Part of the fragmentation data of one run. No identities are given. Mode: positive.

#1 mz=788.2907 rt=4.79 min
• 58.066 — 90
• 107.049 — 100
• 177.055 — 4
• 207.065 — 11
• 281.081 — 5
• 296.103 — 67
• 474.130 — 4
• 475.136 — 18
• 477.151 — 4
• 519.193 — 4
• 520.196 — 38
• 566.164 — 5
• 626.235 — 5
• 788.289 — 65

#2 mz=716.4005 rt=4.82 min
• 58.066 — 17
• 207.065 — 14
• 221.992 — 2
• 223.096 — 5
• 267.138 — 13
• 284.165 — 5
• 296.103 — 7
• 344.185 — 100
• 474.163 — 3
• 609.077 — 3
• 670.348 — 3

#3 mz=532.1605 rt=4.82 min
• 177.054 — 1
• 223.096 — 2
• 265.070 — 1
• 280.096 — 16
• 308.091 — 6
• 322.070 — 1
• 373.176 — 1
• 422.203 — 1
• 473.144 — 2
• 488.168 — 4
• 502.179 — 1
• 514.179 — 1
• 517.135 — 12
• 532.157 — 100

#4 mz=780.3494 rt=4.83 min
• 58.066 — 40
• 177.054 — 10
• 411.121 — 11
• 439.117 — 4
• 443.148 — 100
• 445.163 — 3
• 471.142 — 11
• 473.160 — 6
• 488.205 — 7
• 516.201 — 80
• 559.241 — 6
• 604.301 — 16
• 745.658 — 2
• 780.348 — 34

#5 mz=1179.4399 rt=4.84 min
• 207.080 — 3
• 219.080 — 13
• 236.106 — 10
• 237.090 — 11
• 278.117 — 37
• 296.127 — 100
• 458.180 — 74

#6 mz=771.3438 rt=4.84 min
• 53.991 — 3
• 109.029 — 3
• 121.029 — 12
• 135.176 — 3
• 177.055 — 6
• 205.086 — 8
• 207.137 — 12
• 223.096 — 100
• 234.172 — 4
• 353.223 — 3
• 367.139 — 12
• 385.149 — 17
• 428.989 — 3
• 529.079 — 3

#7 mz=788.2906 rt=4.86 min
• 58.066 — 85
• 107.049 — 46
• 281.080 — 7
• 296.104 — 100
• 402.146 — 8
• 443.113 — 6
• 460.115 — 5
• 474.132 — 8
• 475.140 — 8
• 520.196 — 10
• 549.153 — 7
• 566.159 — 11
• 581.178 — 7
• 788.290 — 78

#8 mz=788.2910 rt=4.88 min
• 58.066 — 89
• 107.049 — 42
• 207.065 — 4
• 281.082 — 6
• 296.104 — 100
• 402.146 — 8
• 443.111 — 4
• 474.130 — 8
• 475.137 — 6
• 520.197 — 9
• 549.154 — 9
• 566.154 — 13
• 581.181 — 7
• 788.289 — 86

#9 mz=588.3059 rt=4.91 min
• 56.933 — 2
• 81.070 — 3
• 121.028 — 3
• 177.055 — 17
• 223.096 — 28
• 248.127 — 31
• 337.654 — 3
• 341.185 — 15
• 367.137 — 4
• 385.148 — 3
• 530.926 — 2
• 588.306 — 100

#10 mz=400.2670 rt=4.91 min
• 152.144 — 3
• 153.146 — 1
• 177.054 — 19
• 178.058 — 13
• 179.060 — 1
• 192.102 — 1
• 220.178 — 2
• 223.216 — 1
• 224.220 — 2
• 248.128 — 9
• 249.131 — 13
• 250.134 — 3
• 251.136 — 2
• 400.266 — 100

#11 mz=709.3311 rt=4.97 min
• 163.039 — 7
• 177.055 — 14
• 207.065 — 7
• 248.127 — 19
• 276.077 — 4
• 319.096 — 4
• 323.128 — 6
• 339.123 — 4
• 351.119 — 5
• 367.116 — 19
• 441.237 — 100
• 503.189 — 11
• 531.186 — 7
• 709.333 — 44

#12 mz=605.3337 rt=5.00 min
• 111.092 — 1
• 177.054 — 9
• 248.128 — 21
• 358.212 — 13
• 590.309 — 1
• 605.332 — 100

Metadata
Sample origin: Nandina domestica
Instrument: Orbitrap Fusion
Study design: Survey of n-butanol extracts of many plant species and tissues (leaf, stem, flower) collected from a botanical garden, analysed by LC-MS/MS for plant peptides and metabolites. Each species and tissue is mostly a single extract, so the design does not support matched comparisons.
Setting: botanical garden, adult live plants
Material: stem
Project: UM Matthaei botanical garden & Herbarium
